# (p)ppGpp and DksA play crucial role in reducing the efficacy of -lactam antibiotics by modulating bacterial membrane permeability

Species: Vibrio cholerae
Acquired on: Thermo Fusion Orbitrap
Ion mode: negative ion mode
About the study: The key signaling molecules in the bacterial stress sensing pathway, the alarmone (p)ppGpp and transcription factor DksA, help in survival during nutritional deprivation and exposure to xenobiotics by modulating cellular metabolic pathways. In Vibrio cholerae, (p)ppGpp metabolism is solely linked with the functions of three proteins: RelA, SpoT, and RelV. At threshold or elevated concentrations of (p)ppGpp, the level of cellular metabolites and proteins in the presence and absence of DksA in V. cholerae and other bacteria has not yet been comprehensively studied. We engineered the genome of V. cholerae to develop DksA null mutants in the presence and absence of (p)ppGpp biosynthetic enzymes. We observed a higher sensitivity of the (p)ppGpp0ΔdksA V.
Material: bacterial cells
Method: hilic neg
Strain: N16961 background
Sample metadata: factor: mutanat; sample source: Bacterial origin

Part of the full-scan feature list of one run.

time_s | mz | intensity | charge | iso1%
391 | 158.1266 | 4.4e3 | - | -
393 | 116.9284 | 3.5e4 | - | -
393 | 404.8122 | 2.6e4 | - | -
393 | 308.8326 | 2.1e4 | - | -
393 | 278.1642 | 1.5e4 | - | -
393 | 344.7912 | 1.3e4 | - | -
393 | 406.8098 | 1.2e4 | - | -
393 | 292.8586 | 1.2e4 | - | -
393 | 282.7908 | 1.2e4 | - | -
393 | 376.9449 | 1.1e4 | - | -
393 | 464.7499 | 9.2e3 | - | -
393 | 266.8169 | 8.9e3 | - | -
393 | 112.8959 | 8.1e3 | - | -
393 | 480.7423 | 7.9e3 | - | -
393 | 502.7242 | 6.7e3 | - | -
393 | 119.9468 | 6.5e3 | - | -
393 | 456.6977 | 6.3e3 | - | -
393 | 141.0920 | 5.4e3 | - | -
393 | 173.1182 | 5.4e3 | - | -
393 | 222.9681 | 5.4e3 | - | -
393 | 169.0869 | 5.3e3 | - | -
393 | 80.9166 | 4.9e3 | - | -
393 | 132.9541 | 4.5e3 | - | -
395 | 110.8988 | 4.4e4 | - | -
395 | 274.1774 | 3.1e4 | - | -
395 | 92.9278 | 2.8e4 | - | -
395 | 214.1562 | 1.4e4 | - | -
395 | 194.9058 | 9.3e3 | - | -
395 | 106.0409 | 8.7e3 | - | -
395 | 420.7211 | 7.3e3 | - | -
395 | 103.0399 | 6.7e3 | - | -
395 | 316.8640 | 6.6e3 | - | -
395 | 576.7220 | 6.4e3 | - | -
395 | 252.9054 | 6.1e3 | - | -
395 | 257.2399 | 5.9e3 | - | -
395 | 474.9219 | 5.6e3 | - | -
395 | 135.9708 | 4.9e3 | - | -
395 | 298.9319 | 4.9e3 | - | -
395 | 390.7968 | 4.5e3 | - | -
397 | 101.0242 | 4.7e4 | - | -
397 | 486.8154 | 1.3e4 | - | -
397 | 502.7896 | 1.2e4 | - | -
397 | 284.7881 | 1.1e4 | - | -
397 | 488.8130 | 8.9e3 | - | -
397 | 366.7912 | 8.7e3 | - | -
397 | 464.7684 | 7.5e3 | - | -
397 | 268.8141 | 5.7e3 | - | -
397 | 380.8893 | 5.6e3 | - | -
397 | 446.7971 | 5.5e3 | - | -
397 | 265.1481 | 5.4e3 | - | -
397 | 404.7471 | 5.2e3 | - | -
398 | 94.9249 | 2.1e4 | - | -
398 | 412.8828 | 1.7e4 | - | -
398 | 258.0386 | 1.0e4 | - | -
398 | 391.0211 | 9.1e3 | - | -
398 | 462.7711 | 8.4e3 | - | -
398 | 248.8115 | 8.0e3 | - | -
398 | 440.7237 | 6.7e3 | - | -
398 | 144.0664 | 6.7e3 | - | -
398 | 372.8645 | 6.4e3 | - | -
398 | 320.7648 | 6.0e3 | - | -
398 | 177.0921 | 5.1e3 | - | -
398 | 274.8874 | 5.0e3 | - | -
398 | 342.8120 | 4.9e3 | - | -
400 | 388.8384 | 2.0e4 | - | -
400 | 390.8359 | 1.0e4 | - | -
400 | 510.8600 | 9.4e3 | - | -
400 | 562.7456 | 6.8e3 | - | -
400 | 622.7485 | 5.3e3 | - | -
400 | 112.9991 | 5.2e3 | - | -
402 | 539.1388 | 2.6e4 | - | -
402 | 341.1093 | 1.3e4 | - | -
402 | 601.1391 | 1.2e4 | - | -
402 | 387.2755 | 7.6e3 | - | -
402 | 78.9187 | 5.3e3 | - | -
402 | 360.8227 | 5.3e3 | - | -
402 | 130.0508 | 5.0e3 | - | -
402 | 624.7463 | 4.6e3 | - | -
404 | 666.1102 | 1.1e4 | - | -
404 | 143.9154 | 9.6e3 | - | -
404 | 276.9499 | 8.5e3 | - | -
404 | 185.0819 | 6.7e3 | - | -
404 | 92.0252 | 6.6e3 | - | -
404 | 560.7480 | 6.4e3 | - | -
404 | 151.0400 | 6.4e3 | - | -
404 | 390.2945 | 6.0e3 | - | -
404 | 171.8742 | 5.6e3 | - | -
406 | 167.8775 | 2.0e4 | - | -
406 | 345.1782 | 1.7e4 | - | -
406 | 159.9652 | 1.4e4 | - | -
406 | 600.7666 | 8.0e3 | - | -
406 | 156.0012 | 6.5e3 | - | -
406 | 526.7690 | 6.0e3 | - | -
406 | 108.0215 | 5.0e3 | - | -
406 | 99.0450 | 4.8e3 | - | -
406 | 232.8375 | 4.6e3 | - | -
406 | 99.9256 | 4.6e3 | - | -
406 | 578.7195 | 4.6e3 | - | -
407 | 368.8932 | 9.1e3 | - | -
407 | 586.7902 | 6.9e3 | - | -
